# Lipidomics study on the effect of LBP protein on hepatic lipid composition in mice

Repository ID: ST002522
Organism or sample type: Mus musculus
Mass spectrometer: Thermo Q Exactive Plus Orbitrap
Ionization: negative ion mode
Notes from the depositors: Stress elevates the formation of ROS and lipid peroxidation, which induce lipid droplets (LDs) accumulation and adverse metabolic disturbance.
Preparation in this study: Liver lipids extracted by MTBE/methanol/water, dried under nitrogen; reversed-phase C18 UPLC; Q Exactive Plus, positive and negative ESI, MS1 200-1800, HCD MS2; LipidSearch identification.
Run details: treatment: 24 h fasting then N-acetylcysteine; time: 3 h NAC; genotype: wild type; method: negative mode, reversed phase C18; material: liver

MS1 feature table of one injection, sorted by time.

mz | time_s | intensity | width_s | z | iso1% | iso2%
248.9611 | 779 | 3.5e5 | 10 | - | - | -
631.5085 | 779 | 3.0e5 | 6 | - | - | -
316.9477 | 779 | 2.9e5 | 13 | - | - | -
641.5373 | 779 | 1.8e5 | 6 | - | - | -
221.1543 | 779 | 1.6e5 | 15 | - | - | -
1101.7361 | 779 | 1.4e5 | 6 | - | - | -
361.1635 | 779 | 8.8e4 | 11 | - | - | -
387.1145 | 779 | 7.1e4 | 14 | - | - | -
325.1841 | 779 | 6.9e4 | 7 | - | - | -
446.9056 | 779 | 6.7e4 | 7 | - | - | -
362.9407 | 779 | 6.3e4 | 10 | - | - | -
771.4111 | 779 | 5.9e4 | 6 | - | - | -
276.0520 | 779 | 5.2e4 | 11 | - | - | -
402.8849 | 779 | 5.0e4 | 8 | - | - | -
758.6064 | 781 | 3.8e5 | 11 | 1 | 46 | -
708.6157 | 781 | 3.0e5 | 7 | - | - | -
294.1789 | 781 | 2.4e5 | 18 | - | - | -
236.1051 | 781 | 2.2e5 | 15 | - | - | -
766.5390 | 781 | 1.9e5 | 87 | 1 | 50 | -
695.4571 | 781 | 9.8e4 | 6 | - | - | -
696.4618 | 781 | 7.9e4 | 7 | - | - | -
773.4110 | 781 | 7.7e4 | 7 | - | - | -
740.4536 | 781 | 7.4e4 | 7 | - | - | -
770.4134 | 781 | 5.7e4 | 6 | - | - | -
220.1465 | 781 | 5.7e4 | 14 | - | - | -
726.5607 | 782 | 5.1e5 | 7 | 1 | 51 | 20
898.6992 | 782 | 4.4e5 | 6 | 1 | 57 | -
808.6231 | 782 | 2.6e5 | 8 | 1 | 44 | -
1063.6554 | 782 | 2.6e5 | 9 | 1 | 47 | -
1131.6418 | 782 | 8.1e4 | 18 | 1 | 65 | -
859.2312 | 782 | 6.3e4 | 7 | - | - | -
1057.6367 | 782 | 6.0e4 | 6 | - | - | -
995.6671 | 784 | 8.3e5 | 9 | 1 | 57 | 16
849.6627 | 784 | 6.4e5 | 9 | 1 | 54 | 48
799.6668 | 784 | 6.1e5 | 9 | 1 | 57 | 18
214.9228 | 784 | 5.8e5 | 7 | 2 | 14 | -
1674.3837 | 784 | 5.1e5 | 6 | 1 | 113 | 58
215.1736 | 784 | 2.9e5 | 7 | - | - | -
214.9295 | 784 | 2.4e5 | 7 | - | - | -
1743.3745 | 784 | 2.0e5 | 6 | 1 | 51 | -
917.6522 | 784 | 1.9e5 | 9 | 1 | 57 | 49
215.1802 | 784 | 1.2e5 | 9 | - | - | -
989.6483 | 784 | 1.1e5 | 6 | 1 | 80 | -
877.6882 | 784 | 1.1e5 | 7 | - | - | -
974.6743 | 784 | 1.0e5 | 7 | - | - | -
985.6399 | 784 | 9.5e4 | 11 | - | - | -
973.6684 | 784 | 9.2e4 | 6 | - | - | -
1046.6269 | 784 | 8.1e4 | 7 | 1 | 83 | -
1004.6157 | 784 | 7.9e4 | 7 | - | - | -
1011.6429 | 784 | 7.7e4 | 7 | - | - | -
1007.6251 | 784 | 7.5e4 | 6 | - | - | -
711.5597 | 785 | 5.5e5 | 9 | 1 | 44 | 12
782.6085 | 785 | 2.0e5 | 24 | - | - | -
938.6895 | 785 | 1.4e5 | 7 | 1 | 61 | -
728.6407 | 785 | 1.4e5 | 7 | 1 | 65 | -
1687.3754 | 786 | 3.5e5 | 7 | 1 | 121 | 51
737.5763 | 786 | 2.0e5 | 11 | 1 | 45 | -
710.5634 | 786 | 1.2e5 | 9 | - | - | -
1755.3622 | 786 | 8.0e4 | 6 | 1 | 120 | -
880.6692 | 786 | 7.9e4 | 6 | - | - | -
582.5105 | 786 | 5.9e4 | 20 | - | - | -
225.0764 | 786 | 5.2e4 | 11 | - | - | -
986.6621 | 788 | 9.4e5 | 6 | 1 | 66 | 28
1008.6597 | 788 | 8.2e5 | 7 | 1 | 55 | 19
911.6947 | 788 | 5.7e5 | 6 | 1 | 60 | -
218.1709 | 788 | 5.7e5 | 6 | 2 | 16 | -
218.4216 | 788 | 3.0e5 | 6 | - | - | -
930.6433 | 788 | 2.4e5 | 8 | 1 | 51 | -
218.1776 | 788 | 2.4e5 | 6 | 2 | 16 | -
956.6456 | 788 | 1.9e5 | 7 | 1 | 81 | -
1076.6483 | 788 | 1.6e5 | 8 | 1 | 75 | -
916.7082 | 788 | 1.3e5 | 6 | - | - | -
218.4284 | 788 | 1.3e5 | 6 | - | - | -
1024.6306 | 788 | 8.9e4 | 4 | 1 | 85 | -
758.6505 | 788 | 8.7e4 | 6 | - | - | -
1002.6399 | 788 | 8.1e4 | 4 | - | - | -
966.6891 | 788 | 7.2e4 | 13 | - | - | -
338.1973 | 788 | 6.3e4 | 12 | - | - | -
521.1373 | 788 | 6.2e4 | 10 | - | - | -
235.1685 | 788 | 6.2e4 | 6 | - | - | -
805.6223 | 788 | 6.0e4 | 14 | - | - | -
1052.7696 | 789 | 3.3e5 | 8 | 1 | 62 | 32
998.6290 | 789 | 5.8e4 | 8 | - | - | -
299.0986 | 789 | 5.1e4 | 50 | - | - | -
241.1442 | 791 | 5.4e4 | 118 | - | - | -
654.6047 | 792 | 2.3e5 | 7 | - | - | -
624.5943 | 792 | 1.4e5 | 5 | - | - | -
1057.7483 | 793 | 1.5e5 | 11 | 1 | 77 | -
946.7498 | 793 | 1.2e5 | 5 | - | - | -
1002.7541 | 793 | 9.8e4 | 7 | - | - | -
804.6045 | 795 | 2.6e5 | 7 | - | - | -
844.6897 | 795 | 1.9e5 | 5 | - | - | -
676.6247 | 795 | 1.8e5 | 12 | - | - | -
784.6205 | 795 | 1.2e5 | 6 | - | - | -
1340.2403 | 796 | 6.8e5 | 6 | 1 | 97 | 47
914.6877 | 796 | 5.6e5 | 8 | 1 | 70 | 27
1330.2120 | 796 | 4.9e5 | 6 | 1 | 61 | 44
728.5373 | 796 | 4.2e5 | 7 | 1 | 57 | -
718.6151 | 796 | 4.2e5 | 7 | 1 | 51 | 53
736.6451 | 796 | 3.9e5 | 7 | 1 | 57 | -
